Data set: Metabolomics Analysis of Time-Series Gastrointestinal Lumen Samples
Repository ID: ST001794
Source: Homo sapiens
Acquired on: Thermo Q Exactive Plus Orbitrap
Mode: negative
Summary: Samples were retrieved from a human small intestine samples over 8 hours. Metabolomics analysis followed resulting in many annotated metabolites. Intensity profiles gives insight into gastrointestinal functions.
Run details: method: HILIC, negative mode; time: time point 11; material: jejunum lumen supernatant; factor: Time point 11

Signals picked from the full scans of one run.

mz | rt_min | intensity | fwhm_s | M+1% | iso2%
65.0130 | 8.11 | 1.0e5 | 14 | - | -
513.1935 | 8.13 | 4.7e5 | 2 | 24 | -
324.0803 | 8.13 | 3.0e5 | 3 | 12 | 6
610.1876 | 8.13 | 1.2e5 | 2 | 23 | -
531.2404 | 8.13 | 1.2e5 | 2 | 26 | -
579.1899 | 8.13 | 2.4e5 | 3 | 24 | -
301.1507 | 8.14 | 1.6e5 | 4 | 11 | -
199.9680 | 8.14 | 1.3e5 | 2 | - | -
281.0770 | 8.15 | 2.4e5 | 3 | 14 | -
403.2185 | 8.16 | 5.3e5 | 3 | 20 | -
237.0870 | 8.16 | 2.7e5 | 3 | 13 | -
115.9191 | 8.16 | 1.6e5 | 24 | - | -
263.1062 | 8.16 | 1.3e5 | 6 | 10 | -
277.1217 | 8.16 | 1.3e5 | 3 | - | -
397.1814 | 8.16 | 9.2e4 | 4 | 17 | -
144.0287 | 8.17 | 4.0e5 | 3 | 5 | -
130.0606 | 8.18 | 6.4e5 | 2 | 8 | -
278.1137 | 8.18 | 2.9e5 | 3 | 16 | -
261.0278 | 8.18 | 8.9e4 | 3 | - | -
299.0985 | 8.18 | 8.8e4 | 4 | - | -
227.1026 | 8.19 | 4.1e5 | 5 | 11 | -
156.0651 | 8.19 | 1.2e5 | 3 | - | -
350.1347 | 8.19 | 9.5e4 | 3 | - | -
91.0576 | 8.20 | 3.3e5 | 4 | - | -
283.1126 | 8.20 | 2.1e5 | 2 | - | -
345.1768 | 8.20 | 1.1e5 | 5 | - | -
276.1014 | 8.20 | 6.5e5 | 3 | 11 | -
198.0483 | 8.20 | 3.9e5 | 3 | 5 | -
316.1503 | 8.21 | 6.7e5 | 3 | 16 | 2
116.9269 | 8.21 | 4.6e5 | 6 | - | -
219.0498 | 8.21 | 4.1e5 | 5 | 7 | -
221.0655 | 8.21 | 3.1e5 | 5 | 8 | -
287.0511 | 8.21 | 2.8e5 | 2 | - | -
463.2663 | 8.21 | 2.6e5 | 3 | 22 | -
130.0857 | 8.21 | 2.2e5 | 6 | - | -
87.0072 | 8.21 | 2.1e5 | 14 | - | -
173.0441 | 8.21 | 2.0e5 | 7 | - | -
129.0177 | 8.21 | 2.0e5 | 8 | - | -
415.2185 | 8.21 | 1.9e5 | 5 | - | -
177.0390 | 8.21 | 1.7e5 | 4 | - | -
